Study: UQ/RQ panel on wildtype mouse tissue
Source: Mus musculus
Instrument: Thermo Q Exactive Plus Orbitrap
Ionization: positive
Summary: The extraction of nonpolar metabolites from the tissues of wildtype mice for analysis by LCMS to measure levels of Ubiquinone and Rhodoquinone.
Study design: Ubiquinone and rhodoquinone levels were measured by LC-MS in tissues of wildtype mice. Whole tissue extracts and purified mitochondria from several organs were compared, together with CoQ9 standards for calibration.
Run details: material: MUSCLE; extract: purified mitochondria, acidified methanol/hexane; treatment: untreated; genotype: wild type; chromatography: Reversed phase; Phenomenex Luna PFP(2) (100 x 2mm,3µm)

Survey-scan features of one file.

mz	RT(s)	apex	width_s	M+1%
634.453	279	6.9e4	13	-
796.543	279	5.5e4	5	-
644.595	279	5.0e4	4	-
818.617	279	4.3e4	5	-
819.608	279	3.4e4	4	-
810.559	279	2.5e4	5	-
921.727	280	6.7e4	6	-
725.500	280	7.6e4	3	-
810.361	280	7.1e4	6	-
776.560	280	6.3e4	14	65
811.349	280	6.2e4	2	163
730.420	281	6.4e4	13	-
850.372	281	4.8e4	5	-
655.382	281	2.9e4	8	-
681.677	282	6.7e4	6	-
633.410	282	6.6e4	5	-
980.790	282	4.9e4	6	-
784.659	282	4.7e4	9	-
712.928	282	6.4e4	3	71
790.577	282	5.9e4	7	-
606.385	282	5.8e4	5	-
666.343	282	5.5e4	4	-
836.708	282	5.4e4	8	-
832.529	282	5.3e4	3	-
670.409	282	5.1e4	5	-
757.350	282	4.8e4	4	-
743.392	282	4.2e4	3	-
917.696	283	4.0e4	5	-
830.699	283	6.6e4	3	-
734.937	283	6.4e4	3	-
832.667	284	6.4e4	6	-
642.505	284	4.4e4	9	-
780.554	284	4.4e4	5	-
796.541	284	4.1e4	6	-
760.204	284	2.7e4	4	-
600.557	285	7.1e4	4	-
810.689	285	6.8e4	3	-
753.526	285	6.4e4	4	-
862.620	285	4.9e4	5	-
611.461	285	4.7e4	5	-
819.584	285	3.9e4	4	-
614.628	285	3.9e4	6	-
748.553	285	3.8e4	13	-
624.386	285	3.7e4	2	-
662.440	285	3.7e4	2	-
734.529	285	3.5e4	4	-
616.463	285	3.4e4	4	-
774.444	285	2.7e4	14	-
907.716	286	7.5e4	7	57
605.519	286	4.1e4	3	-
933.718	286	3.5e4	10	-
826.679	286	3.4e4	4	-
766.534	286	7.1e4	17	56
758.651	286	5.2e4	3	-
783.660	286	5.1e4	6	-
716.635	286	4.8e4	4	58
926.757	286	4.5e4	7	80
639.489	286	4.1e4	4	-
960.754	286	3.7e4	6	-
931.713	286	3.7e4	4	-
701.531	286	3.6e4	4	-
685.622	286	1.7e4	3	-
652.624	286	1.7e4	4	-
751.663	286	1.4e4	7	-
872.684	287	7.1e4	5	-
920.732	287	6.8e4	16	-
894.741	287	6.7e4	3	-
644.209	287	5.3e4	24	44
953.778	287	5.1e4	3	74
728.602	287	4.9e4	5	-
830.700	287	4.6e4	12	-
670.532	287	4.5e4	6	-
778.706	287	4.2e4	6	-
694.630	287	4.2e4	7	-
750.669	287	4.1e4	5	-
948.740	287	4.0e4	4	-
635.451	287	4.0e4	5	-
983.743	287	3.8e4	4	-
970.749	287	3.7e4	7	-
800.659	287	3.6e4	5	-
956.752	287	3.6e4	7	-
659.602	287	3.6e4	4	-
946.738	287	3.4e4	10	-
786.667	287	3.3e4	4	-
731.601	287	3.2e4	3	-
702.532	287	3.2e4	18	-
822.723	287	3.2e4	6	-
973.730	287	3.0e4	7	-
820.721	287	3.0e4	8	-
932.748	287	3.0e4	5	-
965.719	287	3.0e4	4	-
839.691	287	2.5e4	4	-
773.646	287	2.3e4	5	-
921.737	287	7.3e4	10	-
897.735	287	6.8e4	5	-
869.708	287	6.6e4	6	-
658.507	287	6.6e4	5	-
899.721	287	6.6e4	6	63
840.699	287	6.2e4	4	-
842.694	287	6.2e4	4	84
957.723	287	6.0e4	4	-
815.684	287	5.5e4	4	-
770.663	287	5.4e4	4	-
919.726	287	5.2e4	9	-
617.508	287	5.2e4	3	-
836.721	287	5.2e4	11	-
871.718	287	5.1e4	9	-
870.722	287	5.1e4	7	-
722.655	287	5.0e4	6	46
743.627	287	5.0e4	5	-
742.627	287	4.9e4	6	-
939.731	287	4.7e4	11	81
616.576	287	4.6e4	10	-
868.717	287	4.6e4	7	-
797.670	287	4.5e4	4	-
796.681	287	4.5e4	7	-
650.616	287	4.4e4	3	-
780.697	287	4.3e4	5	-
747.567	287	4.1e4	3	-
689.521	287	4.0e4	5	60
855.711	287	4.0e4	7	-
729.602	287	3.9e4	4	-
959.750	287	3.7e4	5	-
720.655	287	3.6e4	6	-
929.726	287	3.5e4	6	-
799.670	287	3.5e4	5	-
678.585	287	3.3e4	3	-
854.720	287	3.3e4	6	-
972.758	287	3.2e4	10	-
772.633	287	3.0e4	7	-
876.763	287	3.0e4	4	-
880.757	287	2.9e4	4	-
768.657	287	2.7e4	7	-
652.541	287	2.7e4	4	-
985.760	287	2.5e4	6	-
746.552	287	2.4e4	5	-
626.582	287	2.3e4	12	-
974.764	287	2.1e4	5	-
712.634	287	2.1e4	2	-
676.234	287	2.1e4	7	55
987.754	287	1.9e4	4	-
924.269	287	1.7e4	5	-
668.603	288	7.5e4	4	44
814.695	288	6.4e4	7	-
963.819	288	5.7e4	3	-
658.498	288	5.6e4	5	-
869.719	288	5.4e4	20	-
913.724	288	5.3e4	10	-
928.753	288	5.2e4	9	-
631.571	288	5.1e4	13	-
944.740	288	4.8e4	5	-
856.695	288	4.7e4	6	-
771.662	288	4.7e4	6	-
666.631	288	4.7e4	7	45
912.724	288	4.4e4	10	-
902.721	288	3.7e4	14	-
730.435	288	3.7e4	5	-
825.679	288	3.5e4	4	-
738.657	288	3.4e4	3	67
990.708	288	3.4e4	5	-
955.750	288	3.1e4	10	-
724.635	288	3.1e4	4	-
876.748	288	2.6e4	6	-
693.650	288	2.3e4	13	-
671.551	288	2.1e4	6	-
818.473	288	1.9e4	26	-
657.581	288	1.9e4	12	-
642.372	289	5.8e4	73	-
644.496	289	5.7e4	140	-
806.728	289	4.8e4	7	-
613.608	289	2.6e4	10	-
676.602	289	2.0e4	6	-
773.584	289	1.8e4	7	-
688.616	289	1.8e4	6	-
743.435	289	1.5e4	9	-
665.640	289	1.5e4	3	-
893.699	289	7.2e4	11	-
703.536	289	5.8e4	4	-
798.685	289	3.6e4	13	-
704.527	289	3.5e4	5	-
701.602	289	2.5e4	9	-
767.665	289	1.8e4	6	-
622.420	289	1.8e4	3	-
619.420	289	1.7e4	4	-
672.518	290	6.2e4	7	50
624.606	290	6.0e4	7	-
744.605	290	5.6e4	5	-
611.620	290	5.0e4	5	-
640.592	290	4.5e4	10	-
740.648	290	3.9e4	6	-
716.551	290	3.3e4	15	-
645.514	290	3.3e4	3	-
760.564	290	3.1e4	10	-
755.650	290	2.5e4	6	-
649.614	290	1.6e4	7	-
995.658	290	1.5e4	7	-
620.603	291	5.1e4	6	48
672.618	291	3.9e4	5	61
621.449	291	3.8e4	7	-
651.550	291	3.6e4	4	-
